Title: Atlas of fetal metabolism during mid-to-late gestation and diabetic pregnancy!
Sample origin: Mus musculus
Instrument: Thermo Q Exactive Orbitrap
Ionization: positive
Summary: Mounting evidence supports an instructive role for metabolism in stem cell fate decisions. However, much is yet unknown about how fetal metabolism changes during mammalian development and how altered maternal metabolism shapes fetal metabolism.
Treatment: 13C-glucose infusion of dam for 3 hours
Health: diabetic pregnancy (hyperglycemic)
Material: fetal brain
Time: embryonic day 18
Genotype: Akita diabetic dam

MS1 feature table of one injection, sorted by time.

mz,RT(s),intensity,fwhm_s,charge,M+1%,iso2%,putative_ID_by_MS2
241.1542,237,6.0e5,95,-,-,-,C12H21N2O3+
385.1960,237,5.0e5,25,1,21,-,
166.1436,237,4.1e5,16,-,-,-,
229.1542,237,2.9e5,44,1,13,-,
166.0310,237,2.4e5,22,1,21,-,
166.0602,237,2.4e5,13,-,-,-,
158.1174,240,1.5e6,35,1,8,-,
166.0285,240,5.1e5,25,1,10,-,
166.1094,240,4.7e5,16,1,11,-,
166.0635,240,4.2e5,25,1,9,11,
166.0802,240,2.8e5,25,-,-,-,
166.0860,243,5.0e7,22,1,10,-,C9H12NO2+
120.0809,243,5.7e6,25,1,8,-,C8H10N+
213.0982,243,1.3e6,151,1,10,5,
377.1732,243,7.5e5,25,1,18,5,
331.1644,243,5.1e5,19,1,22,-,
226.0818,243,4.9e5,29,1,13,-,
298.1139,246,5.0e5,38,1,11,-,
166.1421,246,4.9e5,16,1,11,-,
194.0844,246,4.4e5,310,1,8,5,
144.1017,249,4.8e5,9,-,-,-,C7H14NO2+
154.1072,253,3.0e5,22,1,7,-,
302.1241,256,1.2e6,19,1,15,-,
104.0709,256,1.1e6,60,-,-,-,
137.0807,256,9.0e5,22,1,6,-,
88.0762,256,8.0e5,19,1,5,-,
240.1086,259,3.7e5,38,-,-,-,
137.0456,262,8.7e6,25,1,6,-,
262.1644,262,4.4e5,38,1,18,-,
86.0969,265,1.5e6,13,1,6,-,
228.0974,265,5.2e5,32,1,9,-,
132.1427,265,4.9e5,10,-,-,-,
343.1889,265,4.5e5,54,1,16,-,
112.0507,265,4.2e5,19,-,-,-,
132.1018,268,4.7e7,44,1,7,-,
144.1017,268,3.6e6,32,1,8,-,C7H14NO2+
268.1398,268,3.0e6,29,1,12,1,
209.0917,272,2.2e6,26,1,11,-,Kynurenine; C10H12N2O3 [M+H]+
159.0275,272,4.9e5,32,1,6,-,
132.1185,272,4.7e5,41,1,6,-,
